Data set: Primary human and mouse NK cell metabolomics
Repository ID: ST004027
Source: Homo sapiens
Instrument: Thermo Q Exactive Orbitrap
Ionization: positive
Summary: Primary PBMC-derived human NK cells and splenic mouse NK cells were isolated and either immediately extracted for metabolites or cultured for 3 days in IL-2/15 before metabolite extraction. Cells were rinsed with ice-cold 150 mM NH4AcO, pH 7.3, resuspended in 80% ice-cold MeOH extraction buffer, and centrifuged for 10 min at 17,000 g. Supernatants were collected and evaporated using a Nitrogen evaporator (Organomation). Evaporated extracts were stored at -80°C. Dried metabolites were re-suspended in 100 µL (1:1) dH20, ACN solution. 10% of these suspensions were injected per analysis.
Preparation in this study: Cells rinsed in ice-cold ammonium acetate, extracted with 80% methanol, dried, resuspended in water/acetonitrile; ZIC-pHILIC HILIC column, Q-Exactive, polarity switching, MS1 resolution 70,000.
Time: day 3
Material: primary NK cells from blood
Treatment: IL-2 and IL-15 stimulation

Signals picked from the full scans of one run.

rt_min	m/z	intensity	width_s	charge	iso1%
22.59	121.019	1.9e4	161	-	-
22.59	174.947	9.8e3	243	-	-
22.59	84.012	8.3e3	402	-	-
22.59	178.969	6.9e3	185	-	-
22.59	160.003	6.8e3	202	-	-
22.59	171.101	5.3e3	30	-	-
22.59	145.028	4.9e3	63	-	-
22.59	122.970	4.1e3	47	-	-
22.59	169.072	3.1e3	24	-	-
22.59	131.118	2.9e3	30	-	-
22.59	154.050	2.8e3	20	-	-
22.64	79.022	8.4e4	143	-	-
22.64	273.959	1.3e4	263	-	-
22.64	290.034	7.3e3	250	-	-
22.64	199.980	5.6e3	232	-	-
22.64	191.164	3.8e3	27	-	-
22.64	145.049	3.5e3	24	-	-
22.70	166.046	3.3e4	335	-	-
22.70	182.024	1.5e4	260	-	-
22.70	203.993	1.3e4	209	-	-
22.70	300.644	9.1e3	257	-	-
22.70	127.039	6.7e3	420	-	-
22.70	311.944	6.3e3	44	-	-
22.70	197.008	5.8e3	131	-	-
22.70	143.048	4.3e3	100	-	-
22.70	240.122	3.2e3	24	-	-
22.76	100.025	3.7e4	388	-	-
22.76	156.980	3.6e3	24	-	-
22.76	158.015	3.5e3	17	-	-
22.76	198.007	3.5e3	20	-	-
22.76	209.060	3.2e3	20	-	-
22.81	123.040	1.0e5	37	-	-
22.81	143.030	2.7e4	291	-	-
22.81	220.919	1.6e4	371	-	-
22.81	96.958	1.5e4	388	-	-
22.81	137.984	9.4e3	392	-	-
22.81	176.092	7.6e3	423	-	-
22.81	181.031	5.9e3	77	-	-
22.81	139.982	5.6e3	222	-	-
22.81	132.966	4.5e3	20	-	-
22.81	218.955	3.7e3	40	-	-
22.87	122.006	1.9e4	395	-	-
22.87	154.948	1.4e4	229	-	-
22.87	274.056	1.3e4	181	-	-
22.87	114.955	8.4e3	148	-	-
22.92	275.090	9.3e3	130	-	-
22.98	283.165	6.4e4	16	-	-
22.98	213.094	4.3e4	36	-	-
22.98	335.196	3.7e4	19	-	-
22.98	297.159	3.6e4	16	-	-
22.98	111.117	3.3e4	30	-	-
22.98	370.232	3.1e4	23	-	-
22.98	329.004	2.3e4	19	-	-
22.98	327.007	2.3e4	30	-	-
22.98	335.157	1.3e4	26	-	-
23.03	290.268	1.1e5	13	-	-
23.03	280.263	1.1e5	9	-	-
23.03	415.210	1.1e5	13	1	30
23.03	314.304	1.1e5	16	-	-
23.03	400.243	1.1e5	16	1	20
23.03	227.211	1.0e5	16	-	-
23.03	91.054	9.6e4	9	-	-
23.03	256.227	9.4e4	13	-	-
23.03	227.164	9.3e4	9	-	-
23.03	117.070	9.3e4	16	-	-
23.03	254.211	8.9e4	9	-	-
23.03	193.133	8.7e4	26	1	16
23.03	173.117	8.5e4	20	-	-
23.03	135.117	8.3e4	16	-	-
23.03	212.164	8.2e4	13	-	-
23.03	119.086	8.1e4	16	-	-
23.03	313.273	7.7e4	13	-	-
23.03	258.242	7.6e4	16	-	-
23.03	286.273	7.3e4	13	-	-
23.03	354.336	7.0e4	9	-	-
23.03	147.117	6.9e4	9	-	-
23.03	222.149	6.9e4	16	-	-
23.03	107.086	6.8e4	16	-	-
23.03	112.087	6.6e4	19	-	-
23.03	340.320	6.2e4	13	-	-
23.03	123.117	6.2e4	16	-	-
23.03	245.174	6.0e4	9	-	-
23.03	279.159	5.9e4	13	-	-
23.03	111.081	5.6e4	16	-	-
23.03	131.085	5.6e4	16	-	-
23.03	177.127	5.3e4	16	-	-
23.03	121.101	5.2e4	16	-	-
23.03	197.153	5.1e4	16	-	-
23.03	376.341	5.1e4	13	-	-
23.03	198.149	5.1e4	9	-	-
23.03	266.172	5.0e4	13	-	-
23.03	137.096	5.0e4	16	-	-
23.03	166.086	5.0e4	13	-	-
23.03	163.075	4.8e4	13	-	-
23.03	183.138	4.6e4	13	-	-
23.03	203.106	4.6e4	13	-	-
23.03	224.164	4.5e4	9	-	-
23.03	153.091	4.5e4	13	-	-
23.03	170.117	4.4e4	16	-	-
23.03	272.258	4.4e4	9	-	-
